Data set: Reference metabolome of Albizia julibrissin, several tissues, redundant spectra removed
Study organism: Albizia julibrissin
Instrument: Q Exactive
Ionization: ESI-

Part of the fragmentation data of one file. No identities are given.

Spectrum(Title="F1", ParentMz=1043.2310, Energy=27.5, ions={151.0028: 36, 243.0300: 69, 255.0298: 103, 271.0249: 487, 272.0285: 36, 299.0198: 522, 300.0273: 597, 301.0339: 112, 315.0510: 190, 433.0775: 258, 594.1217: 41, 609.1461: 999, 610.1495: 83})

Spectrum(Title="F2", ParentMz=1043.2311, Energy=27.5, ions={151.0028: 44, 243.0297: 123, 255.0297: 299, 271.0247: 665, 272.0295: 47, 300.0274: 999, 301.0336: 110, 463.0882: 88, 579.1357: 981, 580.1389: 101})

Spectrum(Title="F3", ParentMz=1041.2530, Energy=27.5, ions={151.0028: 56, 243.0298: 92, 255.0298: 234, 271.0249: 525, 272.0294: 41, 299.0200: 35, 300.0276: 999, 301.0343: 179, 447.0936: 234, 593.1514: 950, 593.2795: 76, 594.1553: 81})

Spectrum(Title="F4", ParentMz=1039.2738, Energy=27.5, ions={151.0028: 140, 163.0025: 48, 178.9978: 81, 227.0350: 50, 243.0297: 102, 255.0298: 288, 271.0248: 631, 299.0195: 88, 300.0275: 883, 301.0350: 732, 309.0767: 47, 327.1236: 126, 339.1237: 115, 433.0774: 999})

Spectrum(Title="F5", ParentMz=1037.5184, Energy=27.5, ions={72.9918: 54, 75.0075: 540, 87.0076: 73, 89.0233: 158, 113.0233: 58, 135.0290: 999, 175.0241: 65, 211.1336: 447, 255.2330: 322, 379.1251: 67, 397.1355: 273, 555.2856: 68, 901.4758: 54, 919.4883: 62})

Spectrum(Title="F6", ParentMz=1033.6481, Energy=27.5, ions={195.1385: 81, 197.1179: 36, 211.1336: 277, 223.1335: 58, 253.0926: 32, 275.2017: 48, 291.1966: 52, 293.2125: 999, 294.2154: 48, 309.2073: 112, 447.2237: 41})

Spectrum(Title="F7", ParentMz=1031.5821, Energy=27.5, ions={89.0232: 90, 96.9590: 145, 101.0232: 77, 116.9276: 88, 171.1020: 117, 193.1228: 94, 197.1178: 98, 225.1493: 139, 291.1968: 180, 309.2072: 439, 341.2333: 999, 342.2373: 75, 397.1354: 210, 415.1462: 134})

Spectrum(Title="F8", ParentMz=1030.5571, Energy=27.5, ions={109.0287: 278, 116.9276: 335, 121.0285: 999, 189.0512: 219, 204.0201: 213, 209.0461: 471, 209.1171: 431, 211.1331: 357, 293.2122: 761, 294.2155: 505, 295.2184: 233, 309.2076: 292, 884.4370: 269, 966.0327: 284})

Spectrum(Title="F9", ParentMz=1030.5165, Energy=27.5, ions={74.0235: 92, 99.0553: 67, 128.0343: 214, 143.0452: 278, 160.0065: 91, 177.0333: 35, 179.0453: 59, 210.0880: 58, 254.0780: 87, 272.0890: 161, 288.0661: 66, 306.0766: 999, 1030.5096: 47})

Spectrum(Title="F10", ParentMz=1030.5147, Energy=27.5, ions={74.0234: 88, 86.0235: 35, 99.0552: 82, 128.0343: 243, 143.0453: 318, 160.0066: 101, 177.0333: 35, 179.0455: 75, 210.0878: 70, 254.0780: 87, 272.0888: 162, 288.0659: 72, 306.0765: 999, 307.0793: 44})

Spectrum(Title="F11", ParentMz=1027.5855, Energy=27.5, ions={71.0126: 171, 89.0232: 104, 97.0284: 75, 101.0232: 127, 113.0234: 67, 116.9277: 74, 125.0233: 61, 235.0818: 62, 277.2173: 449, 291.1967: 360, 309.2072: 999, 310.2112: 69, 397.1352: 363, 415.1465: 97})

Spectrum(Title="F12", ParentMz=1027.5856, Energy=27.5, ions={71.0125: 220, 87.0076: 92, 89.0232: 107, 97.0285: 112, 101.0235: 133, 113.0235: 68, 119.0344: 68, 179.0561: 68, 277.2175: 408, 291.1966: 300, 309.2073: 999, 310.2104: 73, 397.1347: 396, 415.1450: 175})

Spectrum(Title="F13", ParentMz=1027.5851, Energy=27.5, ions={71.0125: 151, 89.0233: 138, 101.0233: 135, 113.0236: 75, 116.9275: 125, 125.0232: 61, 197.1178: 341, 211.1331: 70, 235.0822: 74, 277.2175: 520, 291.1969: 227, 309.2072: 999, 397.1350: 515, 415.1457: 144})

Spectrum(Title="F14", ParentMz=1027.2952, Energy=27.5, ions={71.0126: 122, 75.0075: 144, 85.0283: 151, 113.0234: 156, 227.0347: 126, 255.0297: 352, 271.0250: 309, 284.0327: 280, 285.0403: 352, 300.0275: 550, 301.0350: 295, 433.0777: 599, 549.2191: 999, 593.1514: 669})

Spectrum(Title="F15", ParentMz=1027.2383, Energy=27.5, ions={151.0029: 31, 243.0299: 72, 255.0297: 177, 271.0248: 394, 284.0331: 39, 285.0406: 69, 300.0275: 822, 301.0328: 67, 447.0937: 47, 579.1357: 999, 580.1381: 84})

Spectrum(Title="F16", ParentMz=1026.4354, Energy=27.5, ions={243.0299: 76, 262.1445: 102, 271.0248: 364, 300.0275: 330, 301.0349: 84, 322.1659: 210, 358.2019: 130, 376.2127: 318, 444.2755: 129, 447.0933: 343, 450.2500: 349, 510.2710: 999, 518.3124: 161, 578.3336: 840})

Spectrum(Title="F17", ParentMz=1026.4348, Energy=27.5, ions={243.0297: 84, 262.1451: 102, 271.0251: 382, 300.0278: 366, 301.0349: 93, 322.1661: 245, 358.2022: 141, 376.2133: 356, 444.2769: 146, 447.0934: 359, 450.2498: 365, 510.2713: 999, 518.3125: 191, 578.3338: 829})

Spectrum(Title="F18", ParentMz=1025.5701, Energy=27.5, ions={71.0127: 242, 85.0284: 102, 89.0232: 230, 101.0233: 287, 113.0232: 136, 191.1429: 93, 209.1182: 156, 235.0819: 91, 245.1910: 144, 277.2175: 999, 289.1811: 769, 307.1915: 795, 397.1354: 843, 415.1459: 170})

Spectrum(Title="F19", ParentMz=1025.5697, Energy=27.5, ions={71.0125: 314, 89.0233: 224, 101.0232: 232, 191.1436: 92, 209.1178: 127, 223.1333: 122, 235.0818: 117, 277.2170: 879, 289.1812: 999, 293.2128: 141, 307.1912: 831, 379.1237: 95, 397.1347: 707, 415.1463: 147})

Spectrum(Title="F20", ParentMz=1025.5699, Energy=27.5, ions={71.0126: 264, 89.0232: 212, 101.0234: 194, 113.0234: 122, 125.0233: 86, 191.1437: 87, 209.1178: 179, 235.0819: 82, 245.1909: 188, 277.2173: 825, 289.1811: 999, 307.1917: 883, 397.1350: 607, 415.1459: 201})

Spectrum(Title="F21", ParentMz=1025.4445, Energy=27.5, ions={71.0125: 325, 87.0076: 140, 89.0232: 178, 101.0233: 172, 113.0233: 124, 115.0027: 186, 142.9977: 327, 174.0161: 180, 175.0242: 284, 183.1384: 177, 209.1178: 999, 211.1334: 652, 227.1286: 125, 397.1355: 422})

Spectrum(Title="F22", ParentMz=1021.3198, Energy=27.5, ions={151.0028: 186, 178.9979: 77, 243.0297: 57, 271.0247: 431, 299.0197: 309, 300.0273: 405, 301.0352: 999, 447.0932: 232, 651.2082: 68, 695.1974: 73, 797.2665: 203, 841.2553: 353, 875.2641: 68, 1021.3192: 373})

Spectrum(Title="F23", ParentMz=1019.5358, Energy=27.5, ions={71.0126: 138, 89.0232: 104, 101.0233: 130, 116.9274: 150, 197.1179: 100, 211.1339: 138, 291.1969: 244, 293.2124: 998, 309.2068: 999, 397.1342: 440, 415.1450: 283, 707.3508: 128, 983.5524: 91, 1019.5363: 563})

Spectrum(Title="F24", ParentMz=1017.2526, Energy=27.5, ions={93.0334: 165, 111.0441: 36, 137.0235: 45, 155.0341: 40, 173.0448: 826, 191.0553: 77, 233.0663: 999, 319.0816: 39, 379.1034: 198})

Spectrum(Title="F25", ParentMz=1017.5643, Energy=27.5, ions={71.0125: 106, 85.0282: 85, 89.0232: 93, 101.0232: 90, 171.1019: 204, 197.1176: 100, 211.1335: 147, 229.1443: 88, 291.1966: 132, 309.2072: 415, 327.2177: 999, 397.1350: 237, 415.1459: 180, 707.3473: 86})

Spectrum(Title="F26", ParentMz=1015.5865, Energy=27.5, ions={71.0126: 112, 89.0232: 87, 97.0648: 72, 101.0233: 78, 171.1021: 67, 193.1226: 99, 195.1387: 53, 225.1492: 145, 243.1594: 62, 293.2126: 622, 341.2333: 999, 342.2376: 60, 397.1352: 218, 415.1463: 172})

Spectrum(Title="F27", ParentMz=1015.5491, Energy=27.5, ions={71.0125: 341, 89.0233: 232, 101.0231: 228, 171.1018: 291, 197.1175: 279, 209.1177: 429, 211.1331: 247, 291.1966: 321, 307.1917: 607, 309.2071: 999, 325.2019: 508, 327.2175: 379, 397.1347: 390, 415.1467: 192})

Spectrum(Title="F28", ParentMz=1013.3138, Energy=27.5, ions={71.0126: 237, 85.0282: 93, 89.0232: 107, 121.1012: 59, 243.0297: 71, 255.0296: 220, 271.0248: 428, 300.0276: 897, 301.0336: 71, 315.1451: 200, 433.1713: 999, 434.1733: 82, 579.1357: 915, 580.1401: 99})

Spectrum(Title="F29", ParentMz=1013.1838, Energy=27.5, ions={151.0028: 73, 178.9977: 39, 243.0296: 68, 255.0296: 199, 271.0247: 445, 272.0294: 32, 300.0274: 761, 301.0347: 303, 505.0988: 999, 506.1020: 104})

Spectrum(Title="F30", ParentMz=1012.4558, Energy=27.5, ions={74.0235: 95, 99.0552: 68, 128.0343: 229, 143.0453: 275, 160.0065: 82, 179.0456: 66, 210.0879: 64, 254.0781: 76, 272.0889: 147, 288.0660: 61, 306.0765: 999, 307.0794: 35, 491.2135: 108, 1012.4561: 37})

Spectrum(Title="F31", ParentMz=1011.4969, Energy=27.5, ions={97.0284: 83, 109.0285: 290, 123.0443: 186, 125.0235: 187, 137.0236: 222, 151.0393: 96, 161.0598: 96, 179.0341: 88, 187.0397: 93, 203.0709: 230, 205.0501: 145, 245.0818: 255, 289.0720: 999, 1011.4967: 712})

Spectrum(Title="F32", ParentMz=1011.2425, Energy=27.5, ions={107.0129: 31, 151.0027: 119, 178.9978: 55, 227.0347: 64, 243.0297: 62, 255.0296: 290, 271.0248: 368, 284.0328: 144, 300.0274: 689, 301.0350: 493, 447.0930: 999, 448.0968: 88, 563.1410: 192})

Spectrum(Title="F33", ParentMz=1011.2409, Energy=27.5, ions={151.0028: 99, 178.9977: 52, 227.0346: 55, 243.0297: 52, 255.0298: 214, 271.0248: 304, 284.0326: 123, 300.0275: 587, 301.0350: 425, 447.0931: 999, 448.0968: 71, 563.1409: 184})

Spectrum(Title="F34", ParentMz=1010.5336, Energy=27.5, ions={71.0126: 580, 85.0282: 217, 87.0076: 189, 89.0231: 278, 100.0393: 362, 101.0232: 249, 142.9975: 139, 175.0247: 167, 181.0864: 169, 211.1336: 500, 212.1369: 194, 818.4699: 426, 950.5129: 999, 951.5162: 199})

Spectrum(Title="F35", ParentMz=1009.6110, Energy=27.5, ions={291.1967: 246, 309.2072: 999, 310.2108: 62})

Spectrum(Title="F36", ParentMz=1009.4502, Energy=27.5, ions={71.0126: 256, 87.0076: 124, 89.0232: 119, 101.0232: 129, 113.0234: 87, 115.0027: 131, 142.9978: 200, 174.0163: 144, 175.0240: 227, 211.1334: 999, 329.1606: 83, 397.1351: 226, 591.2646: 155, 609.2760: 143})

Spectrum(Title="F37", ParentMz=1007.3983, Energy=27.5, ions={71.0125: 165, 87.0076: 151, 101.0233: 80, 115.0026: 127, 142.9977: 91, 174.0161: 93, 175.0243: 210, 183.1385: 85, 211.1334: 999, 241.1440: 206, 635.3423: 104, 641.3547: 117, 653.3504: 94, 671.3646: 127})

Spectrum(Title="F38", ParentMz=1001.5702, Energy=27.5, ions={71.0126: 126, 85.0283: 99, 89.0232: 100, 101.0234: 75, 171.1019: 254, 211.1336: 153, 229.1444: 113, 293.2126: 422, 309.2075: 100, 327.2179: 999, 328.2214: 54, 397.1354: 186, 415.1460: 166, 707.3486: 56})
